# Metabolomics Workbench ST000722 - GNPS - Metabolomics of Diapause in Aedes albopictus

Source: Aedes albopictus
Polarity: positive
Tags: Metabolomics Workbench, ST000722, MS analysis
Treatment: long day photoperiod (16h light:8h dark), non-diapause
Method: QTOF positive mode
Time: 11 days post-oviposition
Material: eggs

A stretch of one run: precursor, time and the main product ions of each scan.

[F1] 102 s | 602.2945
146.9808 4
184.0685 1
262.0460 3
263.0507 2
264.0451 3
339.2933 3
439.3165 2
485.2674 17
502.2947 2
542.2264 2
544.3392 64
567.3563 2
585.4609 2
602.2971 100

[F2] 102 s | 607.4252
293.1779 70
353.1998 6
522.3547 3
547.4022 100
607.4290 20

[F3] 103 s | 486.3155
148.0372 6
198.0747 1
245.2203 1
321.2029 2
339.2872 29
345.3092 2
346.9556 2
426.2372 2
443.2738 39
451.2244 1
451.3324 6
457.2111 2
486.3154 100

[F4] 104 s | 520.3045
104.1097 9
105.0719 10
119.0858 18
184.0738 73
213.1599 24
308.2966 23
339.2930 24
369.1721 8
457.2010 30
460.2545 16
461.2542 59
498.7836 10
502.3294 16
503.2462 100

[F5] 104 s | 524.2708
86.0964 2
124.9986 4
184.0732 100
185.0763 48
186.0775 30
463.2208 2
506.3533 13
524.2704 39

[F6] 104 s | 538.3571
59.0623 8
283.2587 1
339.2878 31
480.3091 36
497.2659 2
497.2842 2
497.3041 2
497.3183 1
520.4559 2
521.1597 1
521.3676 1
538.3598 100

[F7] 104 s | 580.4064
184.0737 31
504.3445 4
522.3568 100
580.4083 18

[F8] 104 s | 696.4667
184.0727 28
504.3437 4
522.3563 95
696.4698 100

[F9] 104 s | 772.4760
321.2101 3
457.2016 68
459.2505 3
475.2163 2
518.2577 100
522.3525 6
544.3498 2
546.3228 3
772.4797 89

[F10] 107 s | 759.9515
184.0725 26
339.2912 4
457.2033 6
496.3392 3
504.3401 3
518.2643 3
522.3555 100
523.3597 8
544.3365 6
575.5038 5
580.2123 3
598.2259 3
611.2089 3
759.9578 59

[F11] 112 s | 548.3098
162.9542 3
184.0713 1
241.1911 5
308.2876 1
308.3000 1
327.2863 1
489.2390 20
548.3115 100

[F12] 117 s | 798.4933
457.2024 55
475.2136 2
518.2548 90
737.4456 10
798.4992 100
